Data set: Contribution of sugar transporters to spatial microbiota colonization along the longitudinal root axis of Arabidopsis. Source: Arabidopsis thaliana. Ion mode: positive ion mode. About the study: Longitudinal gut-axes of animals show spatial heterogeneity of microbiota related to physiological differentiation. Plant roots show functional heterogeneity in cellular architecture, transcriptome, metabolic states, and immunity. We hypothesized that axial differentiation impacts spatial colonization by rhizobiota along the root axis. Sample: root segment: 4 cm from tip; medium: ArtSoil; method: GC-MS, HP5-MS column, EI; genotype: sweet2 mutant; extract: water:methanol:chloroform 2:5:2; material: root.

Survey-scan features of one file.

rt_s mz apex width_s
829 214.1 3.8e4 2
829 77.0 3.3e4 2
829 121.1 3.0e4 2
829 120.0 2.8e4 2
831 334.2 1.5e4 2
838 204.1 1.6e4 2
841 273.1 6.7e4 2
841 347.1 1.6e4 2
841 375.1 1.6e4 2
841 363.2 1.5e4 2
845 258.2 3.4e4 2
845 117.0 1.5e4 2
845 285.2 1.5e4 2
857 290.1 1.4e4 2
857 73.1 1.1e5 2
857 173.0 8.2e4 2
857 157.0 6.0e4 2
857 316.1 5.0e4 2
857 245.1 3.3e4 4
857 129.0 2.1e4 2
857 133.0 1.4e4 3
857 246.1 1.3e4 2
857 117.0 1.0e4 2
862 264.1 1.4e4 2
870 157.0 1.2e4 2
870 173.0 1.7e4 2
872 103.1 5.3e4 2
872 217.1 7.2e4 2
872 307.1 5.2e4 2
875 275.1 1.6e4 2
875 247.1 1.1e4 2
875 205.1 2.7e4 2
875 219.1 1.5e4 2
875 292.1 1.2e4 2
875 157.0 1.1e4 2
876 261.1 2.8e4 2
876 133.0 1.4e4 3
876 117.0 1.0e4 3
876 331.1 2.1e5 2
876 73.1 1.9e5 2
876 188.1 7.5e4 2
876 187.1 5.7e4 2
876 446.2 5.6e4 1
876 243.1 4.8e4 2
876 189.1 4.5e4 2
876 100.0 4.2e4 2
876 201.1 3.1e4 2
876 316.1 2.5e4 2
876 171.0 2.4e4 2
876 146.1 2.2e4 2
876 357.1 2.0e4 2
876 173.1 1.9e4 2
876 330.1 1.6e4 1
876 245.1 1.5e4 2
876 130.0 1.3e4 2
876 190.1 1.2e4 2
876 172.0 1.2e4 2
876 258.1 1.2e4 2
876 262.1 1.1e4 2
876 174.0 1.1e4 2
876 317.1 1.0e4 2
876 431.2 5.9e4 1
876 356.1 1.6e4 1
877 307.1 4.5e4 2
877 103.1 3.7e4 3
877 217.1 5.8e4 3
878 518.3 2.5e4 2
879 428.2 1.6e4 2
881 204.1 5.4e4 2
881 191.1 2.5e4 2
885 186.1 1.5e4 2
885 319.2 2.2e6 2
885 205.1 1.5e6 2
885 73.1 1.0e6 2
885 147.1 9.4e5 2
885 160.1 7.7e5 2
885 217.1 6.3e5 2
885 103.1 2.6e5 2
885 157.0 2.4e5 2
885 129.0 2.1e5 2
885 229.1 2.0e5 2
885 117.0 1.7e5 2
885 189.1 1.5e5 2
885 204.1 1.5e5 2
885 133.0 1.4e5 2
885 307.1 9.2e4 2
885 291.1 9.0e4 2
885 191.1 8.3e4 2
885 231.1 7.8e4 2
885 305.1 7.2e4 2
885 277.1 7.2e4 2
885 89.0 5.9e4 2
885 230.1 5.7e4 2
885 274.1 5.6e4 2
885 131.0 5.3e4 2
885 262.1 5.0e4 2
885 221.1 3.6e4 2
885 365.2 3.6e4 2
885 163.1 3.5e4 2
885 234.1 3.0e4 2
885 306.1 3.0e4 2
885 300.1 2.7e4 2
885 232.1 2.7e4 2
885 374.2 2.5e4 2
885 278.1 2.5e4 2
885 100.1 2.5e4 2
885 246.1 2.3e4 2
885 101.0 2.3e4 2
885 177.1 2.2e4 2
885 175.0 1.8e4 2
885 102.1 1.8e4 2
885 173.0 1.8e4 2
885 343.1 1.8e4 2
885 210.1 1.7e4 2
885 145.0 1.5e4 2
885 243.1 1.4e4 2
885 215.1 1.4e4 2
885 83.0 1.3e4 2
885 279.1 1.2e4 2
885 116.1 1.2e4 2
885 247.1 1.2e4 2
885 344.1 1.2e4 2
885 128.1 1.2e4 2
885 115.0 1.1e4 2
885 256.1 1.1e4 2
885 245.1 1.1e4 2
885 270.1 1.0e4 2
885 364.2 7.0e4 2
885 130.0 4.5e4 2
885 216.1 4.5e4 2
885 233.1 4.3e4 2
885 201.1 4.2e4 2
885 190.1 3.7e4 2
885 143.0 2.7e4 2
885 244.1 2.3e4 2
885 376.2 2.2e4 2
885 269.1 2.1e4 2
885 203.1 2.1e4 2
885 114.0 1.7e4 2
885 172.1 1.5e4 2
885 466.2 1.4e4 2
885 142.0 1.3e4 2
885 332.1 1.3e4 2
885 464.2 1.3e4 2
885 202.1 1.2e4 2
885 132.1 1.1e4 2
888 174.1 1.5e4 2
888 317.2 1.1e4 2
894 205.1 2.7e5 2
894 73.1 2.4e5 2
894 160.1 1.2e5 2
894 217.1 1.1e5 2
894 103.1 8.4e4 2
894 157.1 4.5e4 2
894 129.0 4.2e4 2
894 133.0 3.8e4 2
894 229.1 3.5e4 2
894 117.0 3.3e4 2
894 204.1 3.0e4 2
894 189.1 2.9e4 2
894 89.0 1.6e4 2
894 191.1 1.5e4 2
894 291.1 1.4e4 2
894 219.1 1.2e4 2
894 235.1 1.1e4 2
895 319.2 3.8e5 2
895 233.1 1.8e4 2
895 307.1 1.8e4 2
895 277.1 1.5e4 2
895 201.1 1.2e4 2
895 305.1 1.2e4 2
895 230.1 1.1e4 2
897 218.1 3.6e4 2
904 374.1 2.0e4 2
910 217.1 1.3e4 2
920 204.1 9.5e4 2
920 73.1 4.7e4 2
920 191.1 4.4e4 2
920 217.1 3.6e4 2
926 293.2 3.8e4 2
932 117.0 1.0e4 4
933 73.1 5.8e4 3
933 292.1 4.9e4 2
933 217.1 3.4e4 2
933 319.1 3.1e4 2
933 305.1 2.1e4 2
933 103.0 1.3e4 3
933 205.1 2.7e4 2
933 333.1 1.7e4 2
938 117.0 3.7e5 2
938 73.1 2.1e5 2
938 132.0 1.9e5 2
938 75.0 1.7e5 2
938 129.0 1.4e5 2
938 145.1 1.3e5 2
938 131.0 6.2e4 2
938 133.0 4.4e4 2
938 201.1 4.4e4 2
938 69.1 3.1e4 2
938 285.2 2.6e4 2
